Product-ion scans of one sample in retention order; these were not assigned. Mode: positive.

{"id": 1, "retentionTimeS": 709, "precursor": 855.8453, "masses": [135.002, 160.969, 226.951, 227.957, 249.154, 294.942, 325.016, 362.933, 379.914, 400.965, 430.909, 436.959, 447.905, 448.887, 448.959, 465.216, 469.934, 498.897, 514.879, 540.889, 550.969, 566.871, 621.232, 674.904, 723.580, 734.807, 785.449, 853.756], "heights": [19, 21, 100, 27, 18, 26, 19, 19, 23, 18, 26, 19, 26, 16, 17, 15, 16, 20, 19, 23, 17, 16, 16, 18, 16, 17, 16, 16]}

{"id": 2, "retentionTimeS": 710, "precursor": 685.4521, "masses": [120.989, 150.131, 158.967, 209.056, 226.952, 227.950, 265.127, 265.967, 283.263, 294.940, 314.782, 336.921, 372.244, 382.294, 387.119, 394.881, 436.800, 436.883, 472.926, 481.207, 507.318, 512.017, 557.894, 608.898, 619.526, 660.867, 666.831, 683.541], "heights": [62, 48, 68, 48, 58, 43, 48, 50, 52, 100, 44, 42, 45, 44, 45, 56, 41, 38, 45, 46, 72, 38, 42, 41, 44, 40, 42, 49]}

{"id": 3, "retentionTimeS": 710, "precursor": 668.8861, "masses": [106.952, 135.006, 200.949, 226.954, 242.935, 257.976, 269.135, 294.938, 295.946, 306.086, 311.303, 351.235, 362.931, 362.979, 395.314, 434.296, 464.880, 498.911, 498.952, 500.055, 524.868, 572.862, 573.900, 575.823, 592.887, 627.463, 665.618, 666.764], "heights": [14, 15, 16, 100, 11, 16, 17, 13, 14, 13, 47, 13, 27, 12, 13, 13, 12, 13, 11, 13, 12, 11, 13, 17, 16, 11, 14, 16]}

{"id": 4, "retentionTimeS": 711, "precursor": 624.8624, "masses": [99.044, 129.990, 130.992, 158.966, 160.973, 179.110, 200.951, 216.927, 226.953, 227.959, 243.944, 261.108, 263.125, 292.913, 293.131, 294.943, 311.282, 320.853, 329.176, 336.922, 338.928, 352.910, 362.936, 366.888, 370.817, 479.292, 565.384, 568.417], "heights": [19, 11, 21, 27, 25, 14, 55, 52, 100, 15, 16, 18, 11, 11, 17, 34, 18, 17, 17, 17, 22, 19, 15, 13, 12, 14, 14, 15]}

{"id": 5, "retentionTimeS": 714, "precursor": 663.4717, "masses": [133.085, 135.002, 158.962, 190.919, 197.982, 200.955, 216.915, 226.954, 230.928, 243.954, 265.964, 281.137, 325.274, 362.923, 383.155, 398.868, 407.210, 447.908, 488.900, 495.264, 496.271, 511.284, 548.337, 551.329, 552.329, 607.395, 608.389, 661.512], "heights": [12, 10, 10, 12, 12, 13, 11, 27, 11, 11, 12, 10, 10, 10, 12, 10, 13, 22, 10, 100, 16, 9, 14, 81, 47, 33, 22, 11]}

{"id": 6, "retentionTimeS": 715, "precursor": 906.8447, "masses": [184.135, 226.952, 240.197, 245.921, 246.130, 294.941, 336.922, 362.925, 363.928, 364.929, 366.155, 420.887, 430.914, 498.899, 527.962, 558.856, 564.355, 566.894, 567.887, 569.872, 634.876, 685.423, 687.470, 688.441, 702.433, 702.894, 703.451, 770.854], "heights": [10, 66, 9, 11, 10, 11, 17, 64, 30, 11, 9, 10, 87, 100, 9, 10, 10, 24, 10, 12, 16, 13, 10, 11, 9, 10, 10, 10]}

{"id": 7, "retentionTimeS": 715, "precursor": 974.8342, "masses": [106.949, 133.981, 158.962, 226.954, 242.927, 294.949, 309.127, 311.137, 311.927, 312.191, 313.170, 362.926, 422.878, 430.915, 466.111, 498.897, 499.907, 566.888, 568.895, 608.889, 634.879, 685.425, 702.886, 704.898, 731.215, 770.856, 807.275, 903.777], "heights": [9, 10, 23, 19, 10, 21, 11, 10, 9, 9, 17, 29, 9, 100, 10, 44, 15, 46, 11, 9, 28, 13, 17, 9, 9, 13, 11, 9]}

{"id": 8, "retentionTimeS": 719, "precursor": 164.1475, "masses": [106.064, 107.073, 115.056, 118.062, 120.079, 121.088, 122.995, 132.082, 134.059, 134.096, 134.123, 135.104, 136.109, 137.066, 137.113, 146.095, 147.104, 147.960, 148.112, 149.119, 150.125, 162.128], "heights": [14, 6, 5, 8, 12, 8, 7, 8, 9, 83, 9, 100, 18, 6, 8, 12, 8, 5, 19, 19, 7, 9]}

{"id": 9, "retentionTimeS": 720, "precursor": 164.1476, "masses": [91.055, 103.056, 105.062, 106.066, 107.076, 108.078, 115.058, 119.074, 120.081, 121.093, 122.088, 124.068, 132.078, 133.087, 133.990, 134.096, 135.104, 136.109, 137.065, 138.092, 146.078, 146.097, 147.084, 147.106, 148.112, 149.117, 150.120, 162.121], "heights": [4, 4, 6, 5, 5, 7, 5, 10, 28, 6, 7, 5, 5, 4, 6, 60, 100, 10, 5, 8, 2, 7, 5, 6, 13, 34, 6, 5]}

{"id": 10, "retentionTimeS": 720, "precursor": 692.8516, "masses": [158.964, 202.994, 216.928, 221.141, 226.949, 265.960, 270.988, 352.895, 362.923, 378.899, 401.920, 406.963, 415.239, 420.888, 421.882, 421.933, 424.926, 430.917, 457.166, 488.875, 498.901, 570.889, 608.860, 651.028, 656.957, 690.500, 690.622, 691.321], "heights": [13, 13, 29, 18, 100, 14, 17, 46, 47, 14, 14, 14, 19, 39, 15, 14, 17, 36, 15, 25, 13, 15, 14, 13, 15, 14, 19, 15]}

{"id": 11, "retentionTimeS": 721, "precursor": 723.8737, "masses": [135.001, 158.963, 200.949, 216.923, 226.955, 249.168, 265.962, 271.090, 311.931, 315.004, 315.976, 327.055, 336.930, 354.887, 362.917, 369.904, 379.124, 394.296, 401.940, 472.911, 488.334, 502.875, 540.884, 551.359, 685.359, 685.439, 686.436, 721.496], "heights": [17, 27, 20, 14, 40, 14, 16, 13, 15, 14, 13, 13, 14, 12, 23, 14, 15, 16, 13, 23, 13, 13, 22, 12, 15, 100, 19, 22]}

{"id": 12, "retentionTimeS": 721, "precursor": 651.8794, "masses": [90.972, 156.946, 158.962, 159.962, 162.101, 174.936, 175.959, 221.111, 226.951, 229.011, 237.211, 243.945, 244.945, 256.969, 270.975, 294.935, 310.937, 311.014, 328.904, 331.211, 346.998, 362.924, 379.926, 381.227, 394.879, 497.138, 545.854, 637.425], "heights": [20, 14, 18, 18, 14, 16, 13, 17, 100, 14, 14, 32, 15, 14, 15, 21, 13, 19, 13, 18, 15, 17, 16, 14, 13, 14, 15, 19]}

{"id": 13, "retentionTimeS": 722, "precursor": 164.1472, "masses": [92.046, 103.061, 106.065, 107.073, 107.087, 108.080, 115.058, 117.054, 117.074, 118.066, 120.079, 121.086, 132.083, 134.096, 134.175, 134.992, 135.103, 136.110, 146.095, 147.086, 148.111, 148.972, 149.119, 150.127, 150.868, 164.145], "heights": [6, 5, 7, 6, 7, 6, 6, 6, 5, 4, 19, 4, 5, 38, 2, 5, 100, 10, 4, 5, 19, 4, 16, 10, 2, 14]}

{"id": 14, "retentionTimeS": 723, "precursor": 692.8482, "masses": [216.924, 226.952, 268.952, 294.933, 298.911, 336.933, 352.901, 354.910, 362.929, 387.216, 420.885, 421.894, 422.875, 423.873, 430.913, 432.928, 447.930, 472.904, 488.120, 488.875, 490.861, 505.866, 555.284, 556.871, 575.880, 614.839, 625.315, 638.845], "heights": [38, 100, 14, 18, 16, 25, 34, 15, 15, 16, 54, 22, 15, 15, 69, 14, 16, 24, 14, 25, 17, 14, 15, 16, 15, 15, 15, 17]}

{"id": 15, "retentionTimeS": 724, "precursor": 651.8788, "masses": [158.963, 174.934, 193.117, 200.958, 208.990, 216.918, 226.951, 230.934, 242.936, 242.966, 243.025, 243.945, 284.974, 294.865, 294.950, 298.069, 310.931, 312.009, 326.905, 332.917, 352.956, 366.914, 379.911, 404.899, 425.211, 434.876, 516.417, 585.472], "heights": [42, 19, 15, 16, 14, 15, 100, 18, 15, 21, 17, 50, 21, 14, 18, 16, 15, 16, 14, 14, 16, 17, 26, 16, 14, 15, 15, 17]}

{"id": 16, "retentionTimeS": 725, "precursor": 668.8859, "masses": [84.002, 158.967, 175.946, 200.949, 216.924, 226.953, 243.955, 294.932, 295.936, 350.892, 362.931, 363.920, 378.331, 378.928, 401.930, 430.913, 435.097, 437.191, 463.046, 465.211, 488.890, 498.904, 567.686, 567.900, 601.398, 634.883, 642.759, 661.994], "heights": [15, 46, 15, 15, 13, 100, 18, 24, 13, 11, 37, 13, 16, 14, 12, 54, 12, 11, 12, 11, 12, 12, 11, 15, 13, 21, 11, 13]}

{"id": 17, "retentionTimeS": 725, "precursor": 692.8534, "masses": [160.968, 200.953, 216.924, 217.000, 218.924, 226.953, 270.985, 282.945, 284.353, 285.031, 285.354, 294.938, 299.924, 302.975, 352.904, 354.895, 361.131, 362.927, 409.160, 416.968, 420.889, 421.861, 430.911, 463.303, 466.874, 472.918, 498.908, 555.504], "heights": [15, 22, 34, 15, 21, 100, 15, 17, 18, 14, 19, 29, 14, 18, 17, 17, 14, 25, 15, 17, 19, 13, 51, 14, 17, 13, 15, 18]}

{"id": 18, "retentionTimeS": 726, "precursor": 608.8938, "masses": [135.001, 150.131, 158.968, 197.970, 200.953, 203.037, 226.953, 249.163, 250.191, 266.965, 266.991, 267.053, 268.967, 271.058, 298.905, 337.146, 337.914, 338.932, 357.194, 362.931, 366.888, 368.873, 369.228, 430.931, 431.919, 540.948, 576.349, 607.392], "heights": [12, 8, 17, 8, 100, 8, 13, 6, 10, 7, 8, 8, 9, 8, 7, 8, 8, 8, 9, 8, 8, 7, 11, 8, 8, 7, 9, 7]}

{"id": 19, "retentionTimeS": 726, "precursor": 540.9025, "masses": [129.992, 132.991, 135.004, 140.960, 150.998, 158.967, 175.957, 193.114, 200.953, 201.954, 202.986, 226.950, 243.938, 265.961, 266.968, 269.073, 270.970, 279.118, 336.945, 362.915, 365.197, 492.780, 537.321, 538.955, 539.295, 539.348], "heights": [10, 12, 16, 8, 5, 11, 20, 10, 100, 17, 11, 24, 14, 14, 12, 13, 14, 12, 15, 4, 8, 4, 13, 8, 11, 16]}

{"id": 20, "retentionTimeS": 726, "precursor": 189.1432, "masses": [91.052, 108.904, 134.096, 135.099, 149.122, 150.123, 158.088, 159.092, 160.112, 173.109, 174.121, 175.053, 175.120, 176.134, 187.121], "heights": [16, 11, 100, 16, 94, 23, 11, 27, 14, 12, 19, 8, 24, 11, 14]}

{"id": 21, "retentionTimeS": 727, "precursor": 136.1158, "masses": [91.071, 92.051, 93.061, 94.062, 94.077, 96.080, 103.051, 104.051, 105.054, 106.065, 107.071, 108.078, 115.053, 118.066, 119.074, 120.081, 121.089, 122.066, 122.091, 124.079, 132.081, 134.096, 136.113], "heights": [4, 4, 3, 5, 3, 4, 7, 5, 6, 13, 4, 3, 6, 3, 6, 44, 100, 2, 15, 3, 3, 14, 37]}

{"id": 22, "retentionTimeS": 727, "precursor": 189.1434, "masses": [106.062, 121.087, 134.097, 135.102, 148.110, 149.120, 150.122, 159.101, 160.103, 162.018, 171.099, 172.108, 173.105, 174.116, 175.121, 175.142, 187.135, 189.141], "heights": [13, 13, 100, 11, 10, 66, 12, 15, 13, 6, 10, 15, 14, 9, 15, 8, 11, 13]}

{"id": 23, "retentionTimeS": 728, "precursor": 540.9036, "masses": [129.985, 131.992, 132.986, 135.004, 136.007, 158.964, 162.936, 197.979, 198.982, 200.952, 201.961, 202.986, 226.954, 230.934, 237.145, 242.929, 268.945, 283.266, 294.964, 306.177, 310.970, 362.930, 420.831, 475.201, 494.304, 538.591, 539.287, 539.338], "heights": [9, 9, 5, 14, 9, 8, 8, 8, 7, 100, 18, 8, 20, 7, 9, 7, 9, 9, 6, 7, 6, 7, 10, 8, 6, 9, 4, 10]}

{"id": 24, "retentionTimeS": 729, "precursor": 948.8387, "masses": [158.962, 159.972, 226.953, 228.957, 294.948, 336.920, 341.162, 362.932, 404.921, 430.913, 469.925, 472.888, 472.916, 474.936, 537.915, 566.910, 605.896, 608.896, 625.862, 676.864, 677.863, 697.070, 710.872, 720.851, 744.855, 812.824, 826.662, 847.824], "heights": [15, 21, 100, 18, 14, 25, 17, 33, 14, 14, 16, 14, 13, 19, 15, 17, 16, 16, 16, 31, 20, 17, 16, 14, 16, 38, 14, 16]}

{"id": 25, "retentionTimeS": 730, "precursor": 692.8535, "masses": [158.967, 197.077, 200.954, 216.924, 218.920, 226.949, 228.954, 275.115, 280.992, 284.911, 295.147, 313.067, 323.144, 336.925, 352.904, 354.884, 360.325, 362.933, 406.895, 408.880, 430.923, 472.924, 489.218, 548.833, 563.344, 662.441, 689.537, 690.500], "heights": [13, 12, 11, 34, 18, 100, 20, 13, 15, 19, 11, 13, 12, 19, 11, 14, 11, 31, 11, 13, 18, 12, 11, 11, 12, 10, 12, 11]}

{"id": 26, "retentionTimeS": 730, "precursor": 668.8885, "masses": [158.961, 226.952, 239.972, 265.963, 284.909, 318.993, 328.897, 333.958, 352.902, 362.930, 378.922, 394.968, 424.865, 430.920, 435.161, 436.852, 462.864, 464.894, 485.874, 498.898, 556.858, 566.889, 566.925, 634.864, 636.922, 637.440, 637.837, 667.378], "heights": [22, 100, 10, 10, 9, 14, 10, 11, 12, 42, 14, 14, 12, 21, 10, 10, 11, 14, 11, 23, 13, 19, 11, 15, 10, 11, 10, 15]}

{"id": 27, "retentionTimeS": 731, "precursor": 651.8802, "masses": [90.972, 107.975, 132.988, 158.962, 178.125, 179.024, 216.935, 226.951, 227.952, 235.128, 244.136, 265.959, 268.944, 270.981, 311.006, 362.923, 373.307, 394.869, 422.882, 430.916, 433.212, 435.169, 446.981, 469.192, 472.897, 527.167, 584.420, 598.841], "heights": [18, 19, 16, 65, 16, 15, 14, 100, 18, 16, 15, 35, 14, 14, 14, 34, 19, 17, 15, 21, 16, 17, 14, 16, 16, 15, 17, 15]}

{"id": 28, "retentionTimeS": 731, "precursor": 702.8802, "masses": [106.947, 158.961, 164.142, 226.952, 227.957, 228.959, 252.870, 294.939, 296.990, 298.914, 315.987, 362.927, 364.933, 368.875, 430.912, 431.921, 437.180, 437.894, 473.055, 498.895, 502.880, 524.872, 544.846, 566.896, 570.868, 634.559, 635.282, 637.511], "heights": [2, 15, 2, 100, 7, 2, 3, 9, 2, 2, 2, 24, 5, 3, 7, 3, 3, 2, 2, 5, 2, 2, 3, 2, 3, 2, 2, 3]}

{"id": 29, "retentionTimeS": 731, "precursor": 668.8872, "masses": [158.963, 161.026, 226.953, 227.957, 294.943, 317.244, 326.894, 327.938, 336.924, 362.928, 363.942, 365.078, 379.927, 394.892, 397.226, 409.295, 430.912, 498.898, 532.858, 556.864, 566.894, 567.898, 598.844, 606.904, 627.451, 634.867, 665.345, 667.359], "heights": [46, 17, 100, 15, 18, 13, 17, 16, 35, 49, 15, 13, 13, 22, 13, 19, 36, 26, 13, 15, 30, 14, 13, 19, 24, 25, 19, 17]}

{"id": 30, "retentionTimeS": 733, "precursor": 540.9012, "masses": [106.952, 129.992, 130.096, 130.986, 135.002, 158.961, 181.081, 197.972, 200.955, 201.958, 202.958, 211.093, 226.953, 227.956, 228.961, 242.988, 252.874, 265.958, 270.976, 274.955, 277.144, 308.166, 336.924, 341.355, 352.228, 407.347, 433.256, 539.320], "heights": [12, 14, 18, 11, 23, 16, 14, 17, 100, 15, 17, 10, 18, 17, 9, 10, 11, 10, 10, 16, 13, 14, 14, 16, 13, 13, 12, 16]}

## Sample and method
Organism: Acropora yongei
Instrument: maXis
This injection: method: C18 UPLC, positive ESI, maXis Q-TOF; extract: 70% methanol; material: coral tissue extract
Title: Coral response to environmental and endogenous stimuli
